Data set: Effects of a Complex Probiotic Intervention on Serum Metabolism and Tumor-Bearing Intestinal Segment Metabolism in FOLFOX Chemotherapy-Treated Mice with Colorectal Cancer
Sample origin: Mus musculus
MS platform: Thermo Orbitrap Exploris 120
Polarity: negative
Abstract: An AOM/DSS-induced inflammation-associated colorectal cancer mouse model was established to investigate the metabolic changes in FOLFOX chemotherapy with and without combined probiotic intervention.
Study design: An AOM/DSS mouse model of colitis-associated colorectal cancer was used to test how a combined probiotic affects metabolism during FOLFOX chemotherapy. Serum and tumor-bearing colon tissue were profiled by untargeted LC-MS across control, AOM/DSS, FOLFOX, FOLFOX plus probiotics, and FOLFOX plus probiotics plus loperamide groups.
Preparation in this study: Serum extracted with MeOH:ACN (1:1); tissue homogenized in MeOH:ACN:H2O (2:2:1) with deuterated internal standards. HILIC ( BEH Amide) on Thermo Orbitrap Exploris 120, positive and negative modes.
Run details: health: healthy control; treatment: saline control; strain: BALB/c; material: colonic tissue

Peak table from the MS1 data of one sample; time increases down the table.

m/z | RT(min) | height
92.025 | 1.24 | 1.3e6
339.208 | 1.24 | 1.0e6
406.207 | 1.24 | 5.4e5
261.018 | 1.24 | 4.7e5
199.037 | 1.24 | 4.2e5
174.001 | 1.24 | 4.0e5
365.208 | 1.24 | 3.2e5
1015.346 | 1.24 | 3.0e5
948.003 | 1.24 | 2.7e5
393.226 | 1.24 | 2.6e5
243.001 | 1.24 | 2.4e5
499.283 | 1.24 | 2.1e5
840.667 | 1.24 | 2.1e5
1055.344 | 1.24 | 1.8e5
1013.352 | 1.24 | 1.7e5
351.216 | 1.24 | 1.6e5
319.220 | 1.24 | 1.5e5
1016.678 | 1.25 | 3.5e5
215.032 | 1.25 | 2.8e5
333.206 | 1.25 | 2.4e5
1079.015 | 1.25 | 2.4e5
157.027 | 1.25 | 2.2e5
291.208 | 1.25 | 2.1e5
1018.676 | 1.25 | 1.7e5
367.240 | 1.25 | 1.6e5
802.669 | 1.25 | 1.6e5
1051.347 | 1.26 | 4.1e5
130.889 | 1.26 | 3.9e5
315.208 | 1.26 | 2.9e5
211.000 | 1.26 | 2.6e5
1033.016 | 1.26 | 2.3e5
1034.346 | 1.26 | 2.2e5
498.323 | 1.26 | 1.5e5
319.239 | 1.27 | 3.9e5
943.510 | 1.27 | 3.8e5
837.503 | 1.27 | 3.3e5
946.506 | 1.27 | 3.1e5
978.681 | 1.27 | 2.9e5
199.001 | 1.27 | 2.6e5
1017.345 | 1.27 | 2.4e5
341.224 | 1.27 | 2.0e5
261.006 | 1.28 | 3.0e5
692.668 | 1.29 | 1.7e5
942.513 | 1.30 | 2.6e5
838.503 | 1.30 | 2.5e5
1078.019 | 1.30 | 2.1e5
1011.761 | 1.30 | 1.7e5
785.666 | 1.30 | 1.7e5
1035.680 | 1.30 | 1.5e5
168.013 | 1.31 | 7.4e5
944.508 | 1.31 | 4.7e5
153.997 | 1.32 | 4.6e5
317.224 | 1.32 | 4.3e5
71.014 | 1.33 | 2.1e6
236.092 | 1.33 | 2.1e6
255.047 | 1.33 | 1.4e6
311.222 | 1.33 | 9.5e5
321.094 | 1.33 | 9.3e5
173.986 | 1.33 | 7.8e5
295.049 | 1.33 | 6.7e5
129.996 | 1.33 | 2.4e5
164.839 | 1.33 | 2.3e5
405.203 | 1.35 | 2.3e6
277.155 | 1.35 | 2.2e6
353.232 | 1.35 | 1.5e6
208.028 | 1.35 | 1.4e6
229.047 | 1.35 | 1.4e6
147.029 | 1.35 | 9.8e5
221.029 | 1.35 | 9.3e5
407.201 | 1.35 | 8.4e5
96.922 | 1.35 | 8.2e5
476.276 | 1.35 | 7.3e5
112.895 | 1.35 | 5.6e5
165.837 | 1.35 | 5.2e5
163.840 | 1.35 | 5.1e5
258.991 | 1.35 | 5.0e5
720.552 | 1.35 | 4.7e5
226.984 | 1.35 | 4.7e5
329.189 | 1.35 | 4.5e5
295.111 | 1.35 | 4.4e5
150.886 | 1.35 | 4.0e5
132.900 | 1.35 | 3.9e5
166.013 | 1.35 | 3.9e5
75.008 | 1.35 | 3.8e5
128.892 | 1.35 | 3.7e5
157.908 | 1.35 | 3.7e5
155.910 | 1.35 | 3.5e5
137.891 | 1.35 | 3.4e5
146.866 | 1.35 | 3.4e5
383.206 | 1.35 | 3.4e5
245.006 | 1.35 | 3.2e5
692.521 | 1.35 | 3.0e5
313.131 | 1.35 | 3.0e5
766.537 | 1.35 | 2.8e5
309.206 | 1.35 | 2.8e5
244.022 | 1.35 | 2.8e5
300.073 | 1.35 | 2.7e5
144.869 | 1.35 | 2.6e5
367.211 | 1.35 | 2.5e5
267.072 | 1.35 | 2.5e5
409.221 | 1.35 | 2.5e5
497.286 | 1.35 | 2.5e5
230.023 | 1.35 | 2.5e5
816.529 | 1.35 | 2.5e5
282.085 | 1.35 | 2.3e5
167.834 | 1.35 | 2.0e5
419.183 | 1.35 | 2.0e5
597.302 | 1.35 | 2.0e5
226.976 | 1.35 | 1.9e5
748.583 | 1.35 | 1.9e5
162.842 | 1.35 | 1.9e5
772.527 | 1.35 | 1.8e5
240.063 | 1.35 | 1.7e5
275.044 | 1.35 | 1.7e5
132.886 | 1.35 | 1.6e5
272.033 | 1.35 | 1.6e5
790.538 | 1.35 | 1.6e5
403.188 | 1.35 | 1.6e5
181.036 | 1.36 | 2.1e6
304.895 | 1.36 | 1.1e6
288.921 | 1.36 | 1.1e6
117.055 | 1.36 | 1.1e6
286.924 | 1.36 | 1.0e6
302.898 | 1.36 | 9.7e5
189.003 | 1.36 | 9.2e5
315.002 | 1.36 | 9.1e5
182.929 | 1.36 | 8.1e5
137.035 | 1.36 | 7.9e5
135.894 | 1.36 | 7.6e5
367.044 | 1.36 | 6.6e5
432.222 | 1.36 | 6.3e5
266.921 | 1.36 | 6.2e5
768.533 | 1.36 | 5.9e5
135.970 | 1.36 | 5.7e5
276.028 | 1.36 | 5.5e5
231.044 | 1.36 | 4.8e5
416.227 | 1.36 | 4.4e5
290.918 | 1.36 | 4.1e5
250.947 | 1.36 | 4.0e5
161.009 | 1.36 | 3.9e5
885.547 | 1.36 | 3.9e5
184.926 | 1.36 | 3.5e5
552.271 | 1.36 | 3.4e5
248.034 | 1.36 | 3.3e5
152.883 | 1.36 | 3.1e5
746.511 | 1.36 | 3.1e5
452.276 | 1.36 | 2.7e5
750.541 | 1.36 | 2.6e5
794.542 | 1.36 | 2.3e5
329.917 | 1.36 | 2.0e5
427.186 | 1.36 | 1.8e5
218.081 | 1.36 | 1.8e5
834.527 | 1.36 | 1.6e5
774.540 | 1.36 | 1.6e5
135.920 | 1.37 | 1.1e6
137.024 | 1.37 | 5.7e5
528.271 | 1.37 | 4.3e5
238.084 | 1.37 | 3.1e5
96.969 | 1.37 | 2.6e5
311.167 | 1.37 | 2.4e5
193.879 | 1.37 | 2.1e5
195.945 | 1.37 | 2.1e5
234.955 | 1.37 | 1.8e5
225.997 | 1.37 | 1.6e5
313.943 | 1.37 | 1.6e5
136.891 | 1.38 | 2.2e6
137.917 | 1.38 | 4.9e5
207.953 | 1.38 | 3.2e5
722.511 | 1.38 | 2.9e5
572.241 | 1.38 | 2.7e5
748.525 | 1.38 | 2.4e5
588.215 | 1.38 | 2.1e5
386.228 | 1.38 | 2.0e5
195.876 | 1.38 | 1.5e5
208.001 | 1.39 | 1.2e6
206.081 | 1.39 | 3.5e5
177.905 | 1.39 | 2.6e5
581.308 | 1.39 | 2.3e5
208.964 | 1.39 | 2.2e5
328.096 | 1.39 | 1.9e5
82.954 | 1.39 | 1.7e5
222.963 | 1.39 | 1.6e5
287.054 | 1.39 | 1.5e5
209.948 | 1.40 | 2.1e6
121.944 | 1.40 | 9.2e5
116.972 | 1.40 | 6.0e5
192.989 | 1.40 | 3.8e5
189.112 | 1.40 | 3.7e5
121.029 | 1.40 | 3.5e5
171.888 | 1.40 | 2.7e5
194.056 | 1.40 | 2.3e5
165.019 | 1.41 | 1.2e6
251.078 | 1.41 | 7.9e5
162.939 | 1.41 | 6.4e5
253.092 | 1.41 | 4.3e5
261.133 | 1.41 | 3.7e5
156.004 | 1.41 | 3.7e5
118.014 | 1.41 | 2.6e5
238.011 | 1.42 | 1.9e5
555.292 | 1.42 | 1.7e5
